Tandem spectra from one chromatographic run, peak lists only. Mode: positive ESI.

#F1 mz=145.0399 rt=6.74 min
(77.956; 5)
(79.005; 19)
(82.025; 6)
(84.966; 100)
(85.097; 4)
(90.951; 5)
(93.962; 4)
(95.018; 5)
(97.012; 14)
(98.958; 15)
(99.009; 17)
(100.115; 5)
(102.977; 18)
(104.970; 6)
(111.052; 4)
(115.025; 4)
(116.982; 6)
(117.006; 4)
(117.018; 6)
(118.994; 5)
(119.024; 7)
(119.954; 5)
(121.973; 21)
(122.024; 37)
(128.031; 6)
(131.964; 6)
(140.036; 4)
(142.031; 7)

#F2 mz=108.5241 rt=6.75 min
(75.005; 6)
(84.008; 4)
(86.014; 7)
(87.011; 100)
(87.044; 3)
(87.065; 3)
(90.953; 3)
(94.015; 5)
(95.000; 4)
(95.017; 17)
(96.016; 98)
(97.959; 3)
(99.954; 6)
(100.953; 4)
(104.003; 3)
(104.021; 4)
(105.021; 17)
(106.021; 7)

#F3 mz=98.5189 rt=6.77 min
(74.943; 7)
(84.009; 13)
(87.012; 100)
(88.009; 11)
(88.029; 11)
(89.956; 6)
(90.956; 18)
(93.016; 11)
(95.019; 19)
(96.017; 96)
(96.109; 20)

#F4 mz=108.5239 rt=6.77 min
(84.011; 11)
(86.012; 14)
(87.011; 72)
(88.011; 8)
(88.034; 6)
(89.899; 9)
(90.945; 6)
(92.958; 4)
(95.985; 7)
(96.016; 100)
(97.012; 6)
(98.960; 3)
(99.955; 4)
(100.949; 4)
(104.000; 5)
(105.026; 9)
(106.968; 13)
(107.018; 7)

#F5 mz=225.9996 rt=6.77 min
(74.960; 20)
(89.947; 12)
(90.954; 23)
(97.960; 10)
(97.974; 16)
(100.978; 10)
(114.974; 13)
(115.989; 18)
(116.978; 21)
(117.988; 21)
(122.977; 19)
(131.976; 17)
(135.950; 11)
(136.959; 17)
(137.826; 12)
(138.968; 26)
(154.966; 17)
(156.978; 60)
(163.944; 19)
(166.966; 24)
(170.972; 11)
(174.990; 100)
(176.987; 20)
(184.975; 81)
(186.970; 13)
(193.001; 15)
(202.987; 17)
(222.938; 11)

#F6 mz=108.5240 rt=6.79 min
(79.026; 7)
(84.010; 9)
(85.011; 8)
(85.988; 6)
(86.015; 16)
(87.011; 100)
(94.014; 5)
(95.019; 23)
(95.041; 7)
(96.016; 80)
(97.017; 9)
(97.940; 7)
(98.013; 7)
(99.954; 13)
(101.951; 5)
(104.002; 7)
(104.024; 9)
(105.023; 12)
(106.016; 11)

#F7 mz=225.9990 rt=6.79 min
(74.962; 17)
(81.079; 11)
(84.955; 12)
(84.966; 12)
(90.956; 32)
(97.014; 9)
(97.976; 15)
(106.954; 9)
(113.970; 12)
(116.979; 20)
(118.946; 19)
(119.950; 10)
(128.956; 8)
(131.986; 13)
(136.958; 21)
(140.985; 11)
(154.968; 8)
(156.980; 23)
(157.977; 10)
(174.989; 100)
(178.983; 21)
(179.947; 10)
(179.986; 11)
(184.973; 51)
(192.996; 14)
(196.998; 9)
(200.945; 9)
(203.935; 9)

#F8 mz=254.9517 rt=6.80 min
(84.967; 28)
(90.954; 18)
(141.023; 14)
(154.952; 13)
(158.932; 17)
(161.919; 16)
(168.934; 18)
(169.938; 24)
(174.985; 18)
(176.945; 29)
(182.937; 14)
(183.916; 26)
(185.933; 28)
(186.939; 23)
(192.999; 17)
(195.914; 16)
(201.930; 26)
(203.938; 45)
(204.949; 47)
(204.977; 14)
(207.934; 15)
(213.925; 27)
(216.942; 31)
(217.940; 14)
(218.949; 14)
(234.954; 100)
(248.937; 24)
(252.964; 57)

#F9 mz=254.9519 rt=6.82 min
(84.968; 14)
(85.963; 9)
(120.992; 10)
(139.975; 9)
(142.991; 11)
(156.891; 10)
(167.922; 15)
(167.950; 9)
(168.928; 17)
(169.937; 33)
(174.987; 11)
(176.943; 10)
(183.918; 22)
(184.916; 12)
(185.929; 16)
(186.939; 25)
(192.915; 11)
(195.180; 9)
(198.934; 9)
(201.924; 19)
(203.943; 100)
(204.947; 19)
(213.924; 22)
(216.945; 13)
(231.934; 13)
(234.955; 74)
(235.959; 15)
(252.962; 39)

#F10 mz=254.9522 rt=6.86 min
(84.964; 21)
(102.976; 20)
(160.924; 17)
(167.921; 22)
(168.927; 38)
(169.936; 100)
(174.995; 26)
(176.941; 22)
(178.944; 18)
(183.927; 23)
(185.932; 37)
(186.939; 28)
(186.955; 20)
(201.926; 25)
(202.961; 16)
(203.830; 17)
(203.943; 83)
(204.944; 31)
(205.946; 16)
(208.934; 15)
(213.911; 16)
(219.932; 18)
(231.938; 29)
(232.935; 19)
(234.956; 91)
(249.942; 15)
(252.967; 61)
(254.954; 16)

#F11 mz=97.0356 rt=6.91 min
(84.010; 13)
(87.011; 100)
(91.918; 6)
(91.962; 9)
(95.019; 10)

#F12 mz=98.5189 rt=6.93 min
(75.006; 8)
(78.008; 10)
(86.014; 8)
(87.011; 100)
(90.954; 36)
(95.005; 4)
(95.038; 13)
(95.956; 6)
(96.016; 87)
(97.018; 26)

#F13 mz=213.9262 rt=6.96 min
(84.967; 100)
(97.997; 4)
(102.976; 22)
(108.920; 7)
(114.981; 7)
(130.939; 15)
(134.948; 6)
(134.983; 6)
(144.002; 16)
(151.005; 6)
(154.968; 8)
(165.100; 5)
(167.015; 5)
(168.927; 10)
(169.941; 8)
(171.909; 5)
(174.969; 6)
(174.988; 11)
(177.115; 5)
(179.922; 5)
(183.907; 5)
(185.931; 6)
(186.941; 7)
(202.951; 7)
(203.944; 14)
(204.948; 7)
(206.987; 5)
(213.925; 20)

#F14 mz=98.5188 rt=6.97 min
(84.011; 18)
(87.012; 95)
(87.120; 11)
(88.010; 8)
(90.955; 53)
(94.015; 9)
(94.035; 12)
(96.016; 100)
(97.015; 22)

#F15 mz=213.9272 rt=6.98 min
(79.027; 5)
(84.967; 100)
(97.008; 5)
(102.977; 32)
(105.980; 5)
(119.093; 4)
(120.986; 12)
(125.968; 5)
(127.019; 5)
(128.958; 4)
(133.966; 5)
(137.018; 4)
(138.996; 4)
(142.985; 7)
(158.993; 5)
(169.935; 11)
(179.934; 4)
(180.935; 7)
(185.025; 4)
(186.945; 5)
(187.933; 6)
(188.933; 7)
(189.933; 4)
(201.932; 5)
(203.939; 14)
(204.947; 10)
(205.950; 5)
(211.928; 7)

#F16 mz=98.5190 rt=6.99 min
(82.072; 7)
(84.009; 19)
(87.011; 77)
(88.013; 7)
(89.011; 8)
(90.954; 17)
(91.951; 9)
(92.952; 4)
(93.018; 8)
(95.019; 14)
(96.015; 100)
(96.927; 5)
(97.016; 21)

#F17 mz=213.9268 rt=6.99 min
(84.967; 100)
(88.032; 5)
(90.935; 5)
(102.975; 8)
(103.058; 5)
(120.986; 14)
(123.970; 5)
(130.933; 4)
(132.964; 4)
(138.994; 7)
(140.982; 8)
(144.924; 6)
(149.020; 5)
(151.993; 4)
(165.908; 4)
(167.931; 6)
(168.957; 5)
(170.942; 5)
(176.943; 4)
(178.915; 4)
(184.927; 5)
(185.901; 6)
(187.933; 5)
(189.043; 4)
(203.943; 14)
(206.948; 4)
(207.145; 6)
(213.928; 6)

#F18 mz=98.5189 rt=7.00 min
(77.011; 5)
(78.004; 7)
(79.025; 5)
(83.995; 4)
(85.012; 5)
(86.027; 4)
(87.012; 35)
(88.011; 7)
(90.955; 17)
(94.999; 6)
(96.017; 100)

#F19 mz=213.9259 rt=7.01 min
(84.967; 100)
(85.969; 5)
(90.908; 4)
(94.071; 4)
(100.948; 4)
(102.954; 4)
(102.973; 13)
(104.003; 5)
(105.074; 8)
(120.087; 4)
(120.984; 5)
(125.992; 7)
(140.970; 4)
(143.990; 6)
(149.933; 4)
(156.966; 5)
(168.931; 9)
(169.936; 15)
(171.030; 5)
(173.973; 5)
(174.990; 6)
(183.915; 10)
(188.923; 4)
(191.946; 6)
(200.951; 5)
(201.904; 5)
(203.942; 5)
(204.953; 7)

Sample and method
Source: Mus musculus
Instrument: impact
Study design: Mouse ears were infected intradermally with Leishmania major or left uninfected, and tissue from the lesion center and the surrounding edge was collected 8 weeks later. The study asks how infection changes host tissue metabolite profiles, mainly glycerophosphocholines.
Extract: aqueous (50% methanol)
Time: 8 weeks post-infection
Treatment: uninfected control
Material: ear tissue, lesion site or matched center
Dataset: Leishmania major ear infection Apr 2017
Tags: cutaneous leishmaniasis, ear
